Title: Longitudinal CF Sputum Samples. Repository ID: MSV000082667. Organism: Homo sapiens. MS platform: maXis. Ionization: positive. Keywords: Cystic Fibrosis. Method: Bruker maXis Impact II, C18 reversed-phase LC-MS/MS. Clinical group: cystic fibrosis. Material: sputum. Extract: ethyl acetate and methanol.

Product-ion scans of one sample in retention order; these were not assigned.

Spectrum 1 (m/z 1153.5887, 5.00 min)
intense [>30%]: 472.2414. moderate [10-30%]: 169.1319, 458.2411, 473.2437, 486.2360, 668.3622. faint [<10%]: 262.1039, 326.1742, 373.1508, 682.3561.

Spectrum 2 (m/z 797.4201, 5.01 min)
intense [>30%]: 169.1314, 197.1271, 312.1917, 316.1310, 373.1516, 458.2430, 486.2375. moderate [10-30%]: 116.0678, 374.1563, 459.2417.

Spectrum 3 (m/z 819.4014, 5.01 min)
intense [>30%]: 819.3976. moderate [10-30%]: 722.3549. faint [<10%]: 72.0770, 723.3566.

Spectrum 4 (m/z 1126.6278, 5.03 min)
intense [>30%]: 1126.6268. faint [<10%]: 237.1375, 384.2049, 449.2445.

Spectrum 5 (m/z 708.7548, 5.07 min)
intense [>30%]: 86.0919, 129.0993, 186.1228, 228.1335, 229.1175. moderate [10-30%]: 201.1229, 242.1856, 299.2084, 342.2033, 404.2506.

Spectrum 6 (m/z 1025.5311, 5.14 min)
intense [>30%]: 169.1317, 344.1829, 373.1514, 458.2398, 486.2356. moderate [10-30%]: 183.1478, 211.1436, 345.1852, 487.2377, 540.3027.

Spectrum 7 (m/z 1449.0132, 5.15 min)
intense [>30%]: 729.3930, 730.3954. moderate [10-30%]: 438.2339, 535.2896, 614.3314, 632.3412, 876.4636. faint [<10%]: 503.2981, 536.2939, 633.3427.

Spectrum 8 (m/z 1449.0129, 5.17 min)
intense [>30%]: 535.2914, 729.3938, 730.3986. moderate [10-30%]: 438.2298, 536.2941, 614.3254, 632.3469, 633.3403. faint [<10%]: 264.1709, 731.4006.

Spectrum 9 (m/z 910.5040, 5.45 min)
intense [>30%]: 169.1311, 229.1536, 373.1509, 458.2407, 486.2369. moderate [10-30%]: 197.1288, 230.1575, 316.1298, 374.1599, 487.2374.

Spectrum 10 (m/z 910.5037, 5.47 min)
intense [>30%]: 169.1312, 229.1541, 373.1512, 458.2405, 486.2365. moderate [10-30%]: 86.0919, 316.1284, 487.2399. faint [<10%]: 170.1344, 374.1537.

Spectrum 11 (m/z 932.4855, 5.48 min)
intense [>30%]: 932.4872. moderate [10-30%]: 819.3954. faint [<10%]: 474.7269, 820.4069.

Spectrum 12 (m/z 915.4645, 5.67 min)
intense [>30%]: 86.0934, 169.1389, 259.1081, 316.1324, 326.1667, 373.1513, 442.2664, 458.2388. moderate [10-30%]: 574.2876, 868.9332.

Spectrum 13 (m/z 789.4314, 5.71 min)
intense [>30%]: 229.1530, 316.1305, 373.1509. moderate [10-30%]: 70.0591, 86.0907, 326.1721, 458.2413, 486.2327, 537.2690, 555.2800.

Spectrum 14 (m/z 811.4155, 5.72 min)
intense [>30%]: 229.1539, 487.2465, 523.2355, 523.7401, 811.4144. moderate [10-30%]: 487.7501, 587.2684, 623.7939, 638.2924, 808.9052.

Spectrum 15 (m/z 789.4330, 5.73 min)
intense [>30%]: 229.1546, 316.1297, 373.1516. moderate [10-30%]: 86.0919, 169.1317, 259.1080, 326.1718, 458.2411, 486.2366, 537.2688.

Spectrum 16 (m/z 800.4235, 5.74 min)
intense [>30%]: 229.1537, 373.1508. moderate [10-30%]: 86.0923, 169.1313, 230.1586, 259.1071, 316.1300, 458.2396, 486.2349, 537.2666.

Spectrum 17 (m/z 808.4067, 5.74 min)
intense [>30%]: 229.1548, 487.2446, 523.2388, 523.7410, 587.2701, 623.7924, 637.7903. moderate [10-30%]: 373.1536, 451.7277, 487.7464.

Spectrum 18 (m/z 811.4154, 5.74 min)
intense [>30%]: 229.1549, 487.2460, 523.2390, 523.7408, 811.4161. moderate [10-30%]: 487.7470, 587.2642, 623.7932, 637.7905, 808.4065.

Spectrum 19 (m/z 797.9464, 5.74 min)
intense [>30%]: 229.1541, 316.1299, 373.1506. moderate [10-30%]: 70.0603, 86.0914, 169.1309, 259.1086, 458.2409, 486.2399, 537.2682.

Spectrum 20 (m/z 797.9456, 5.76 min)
intense [>30%]: 229.1543. moderate [10-30%]: 86.0918, 169.1318, 230.1573, 259.1082, 288.1364, 316.1276, 373.1497, 458.2402, 486.2353.

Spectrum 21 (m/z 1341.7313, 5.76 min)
intense [>30%]: 217.1173, 514.2890. moderate [10-30%]: 298.1768, 304.1518, 486.2395, 515.2922, 682.3552, 819.4673. faint [<10%]: 650.3448, 651.3583.

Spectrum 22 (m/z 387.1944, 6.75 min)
intense [>30%]: 175.0139, 331.1316. moderate [10-30%]: 231.0782, 275.0703. faint [<10%]: 83.0443, 101.0549, 176.0169, 193.0243, 227.0451, 332.1387.

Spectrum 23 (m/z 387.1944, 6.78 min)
intense [>30%]: 175.0139, 331.1302. moderate [10-30%]: 231.0786, 275.0663. faint [<10%]: 147.1145, 176.0196, 193.0247, 227.0459, 332.1300, 387.1951.

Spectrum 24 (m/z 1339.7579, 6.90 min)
intense [>30%]: 229.1543. moderate [10-30%]: 230.1587, 342.2379, 357.1795, 698.4079. faint [<10%]: 470.2605, 585.3256, 640.3642, 898.5089, 1226.1816.

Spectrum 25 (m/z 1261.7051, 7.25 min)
intense [>30%]: 229.1543, 609.3397. moderate [10-30%]: 214.1195, 342.2413, 396.2233, 496.2550, 610.3391, 640.3687. faint [<10%]: 328.1626, 497.2625.

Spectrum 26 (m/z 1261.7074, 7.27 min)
intense [>30%]: 229.1538, 609.3331. moderate [10-30%]: 328.1659, 496.2542, 610.3358. faint [<10%]: 283.1414, 357.1828, 396.2243, 470.2623, 581.3436.

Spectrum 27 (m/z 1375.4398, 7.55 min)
intense [>30%]: 570.3500, 609.3385. moderate [10-30%]: 328.1616, 439.2623, 496.2523, 571.3539, 592.3041, 610.3383. faint [<10%]: 324.2306, 683.4277.

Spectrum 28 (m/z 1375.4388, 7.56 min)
intense [>30%]: 570.3523, 609.3372. moderate [10-30%]: 211.1416, 229.1154, 328.1589, 439.2565, 496.2495, 571.3535, 592.3092, 610.3461.

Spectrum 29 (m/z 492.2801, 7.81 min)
intense [>30%]: 184.0721. moderate [10-30%]: 104.1024. faint [<10%]: 86.0936, 113.0568, 119.0820, 124.9974, 193.0821, 489.3419.

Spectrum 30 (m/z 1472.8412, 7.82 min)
intense [>30%]: 609.3344. moderate [10-30%]: 214.1181, 328.1619, 496.2503, 581.3406, 610.3414, 906.5091. faint [<10%]: 592.3090, 611.3370, 770.9294.

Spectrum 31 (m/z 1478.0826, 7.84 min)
intense [>30%]: 609.3362, 610.3374. moderate [10-30%]: 214.1189, 328.1626, 396.2277, 496.2495, 497.2484, 581.3385, 592.3047. faint [<10%]: 611.3370.

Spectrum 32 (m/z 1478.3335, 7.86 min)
intense [>30%]: 496.2495, 609.3356, 610.3359. moderate [10-30%]: 214.1173, 328.1629, 592.3106. faint [<10%]: 396.2259, 497.2472, 593.3101, 611.3441.

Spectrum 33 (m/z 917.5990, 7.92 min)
intense [>30%]: 339.2896, 438.3011, 480.3095. moderate [10-30%]: 266.2842, 284.2893, 340.2942, 439.3021, 482.2626, 482.3623, 789.9888.

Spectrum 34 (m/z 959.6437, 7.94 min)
intense [>30%]: 104.1024, 184.0706, 522.3564. moderate [10-30%]: 485.2701, 523.3583. faint [<10%]: 438.2992, 504.3424, 524.3663, 544.3404, 545.3414.

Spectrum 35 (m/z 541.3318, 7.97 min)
intense [>30%]: 485.2620. moderate [10-30%]: 104.1036, 146.9796, 295.1501. faint [<10%]: 97.0611, 111.0769, 139.0039, 339.2874, 486.2698, 504.3446.

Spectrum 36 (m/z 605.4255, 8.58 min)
intense [>30%]: 605.4238. moderate [10-30%]: 99.0418. faint [<10%]: 237.1054, 251.1258, 291.1282, 307.2265.

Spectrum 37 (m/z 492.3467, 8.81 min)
intense [>30%]: 320.3324. moderate [10-30%]: 155.0078, 321.3349, 338.3438. faint [<10%]: 84.0748, 98.9816, 339.3494, 418.3094, 474.3275, 492.3425.

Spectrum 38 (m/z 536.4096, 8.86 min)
intense [>30%]: 104.1037, 184.0720. moderate [10-30%]: 86.0913, 105.1055, 124.9962, 166.0622, 534.3990, 536.4099. faint [<10%]: 139.0724, 295.1128.

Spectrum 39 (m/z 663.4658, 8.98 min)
intense [>30%]: 663.4664. faint [<10%]: 121.0592, 123.0397, 179.1051, 197.0753, 255.1205, 267.1209, 305.1363, 381.1857, 419.3184.

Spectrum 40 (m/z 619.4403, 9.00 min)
intense [>30%]: 619.4401. faint [<10%]: 123.0381, 137.0535, 165.0853, 197.0741, 211.0920, 239.0839, 337.1258, 365.2096, 540.0088.

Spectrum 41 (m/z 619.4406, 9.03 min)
intense [>30%]: 619.4412. faint [<10%]: 123.0415, 123.0796, 137.0528, 255.1148, 271.1172, 295.1512, 329.1603, 335.1516, 540.0112.

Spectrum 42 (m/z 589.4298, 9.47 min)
intense [>30%]: 589.4300. moderate [10-30%]: 123.0385. faint [<10%]: 99.0412, 109.0976, 121.0594, 123.0773, 179.0700, 211.0935, 267.1229, 329.1556.

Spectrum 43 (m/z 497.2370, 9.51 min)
intense [>30%]: 89.0562, 123.0767, 133.0827, 149.1307, 195.0985, 237.1077, 283.1750, 322.3460, 323.3581. moderate [10-30%]: 269.1386.

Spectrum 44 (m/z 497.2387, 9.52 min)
intense [>30%]: 89.0544, 123.0384, 322.3459, 323.3523. moderate [10-30%]: 97.0656, 109.0987, 121.0594, 133.0850, 181.0899, 195.0990.

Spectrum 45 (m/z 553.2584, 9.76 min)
intense [>30%]: 553.2589. moderate [10-30%]: 123.0391. faint [<10%]: 119.0823, 121.0586, 137.0561, 193.0880, 237.1063, 253.1055, 295.1504, 419.1930.

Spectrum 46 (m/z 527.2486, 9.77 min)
intense [>30%]: 119.0823. moderate [10-30%]: 123.0395, 133.0640. faint [<10%]: 123.0780, 135.0777, 137.0529, 165.0889, 181.0851, 210.0856, 223.0942.

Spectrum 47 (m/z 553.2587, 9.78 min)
intense [>30%]: 553.2571. faint [<10%]: 123.1164, 179.0651, 181.0821, 193.0804, 237.1113, 251.1249, 253.1122, 255.1236, 419.1959.

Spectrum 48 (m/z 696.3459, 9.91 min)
intense [>30%]: 581.2449, 637.3071, 659.2885. moderate [10-30%]: 393.0876, 525.1802, 582.2475, 638.3101, 660.2903. faint [<10%]: 337.0248, 526.1841.

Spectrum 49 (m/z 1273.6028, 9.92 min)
intense [>30%]: 637.3069, 638.3102. moderate [10-30%]: 581.2438. faint [<10%]: 525.1827, 582.2472, 583.2530, 639.3135.

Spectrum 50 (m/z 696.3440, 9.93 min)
intense [>30%]: 581.2445, 659.2877. moderate [10-30%]: 337.0253, 393.0882, 525.1828, 582.2495, 637.3056, 638.3083, 660.2916. faint [<10%]: 526.1860.

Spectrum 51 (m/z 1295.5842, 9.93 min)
intense [>30%]: 659.2892, 660.2924. moderate [10-30%]: 637.3062, 638.3095. faint [<10%]: 581.2442, 639.3118, 661.2957, 662.3008, 700.3077.

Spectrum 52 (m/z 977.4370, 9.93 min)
intense [>30%]: 659.2890, 660.2945. moderate [10-30%]: 581.2454, 637.3079. faint [<10%]: 337.1687, 339.1426, 341.1546, 582.2463, 638.3101, 661.2959.

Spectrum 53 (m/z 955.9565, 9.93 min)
intense [>30%]: 581.2457, 637.3071, 638.3098. moderate [10-30%]: 323.1468, 393.0871, 525.1818, 582.2468. faint [<10%]: 319.2248, 321.1709, 639.3170.

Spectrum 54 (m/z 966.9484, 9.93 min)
intense [>30%]: 581.2461, 637.3067, 659.2928. moderate [10-30%]: 327.1404, 329.1582, 525.1738, 582.2485, 638.3097, 660.2922. faint [<10%]: 393.0877.

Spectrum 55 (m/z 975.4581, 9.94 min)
intense [>30%]: 659.2886, 660.2936. moderate [10-30%]: 581.2402, 637.3046. faint [<10%]: 337.1252, 337.1624, 339.1391, 341.1598, 638.3087, 661.2930.

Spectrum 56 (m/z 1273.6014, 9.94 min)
intense [>30%]: 637.3076, 638.3099. moderate [10-30%]: 581.2449. faint [<10%]: 184.0766, 525.1808, 582.2417, 583.2475, 639.3131, 659.2905, 660.2860.

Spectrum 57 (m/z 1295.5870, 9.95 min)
intense [>30%]: 659.2880, 660.2913. moderate [10-30%]: 637.3073, 638.3102. faint [<10%]: 184.0693, 581.2529, 639.3154, 661.2979, 662.3094.

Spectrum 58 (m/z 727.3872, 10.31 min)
intense [>30%]: 184.0727. moderate [10-30%]: 137.0544, 255.1195, 337.2759, 542.4875. faint [<10%]: 121.0603, 195.0980, 239.0883, 339.2917, 369.1894.

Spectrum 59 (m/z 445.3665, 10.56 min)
intense [>30%]: 445.3664. moderate [10-30%]: 123.0388. faint [<10%]: 139.0651, 181.0783, 183.0593, 255.1159, 277.1379, 443.2427, 443.3521.

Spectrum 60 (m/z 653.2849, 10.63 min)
intense [>30%]: 329.0979, 353.0026, 409.0646, 541.1589, 597.2231, 598.2204, 653.2841. moderate [10-30%]: 99.0214, 147.1155, 542.1603.
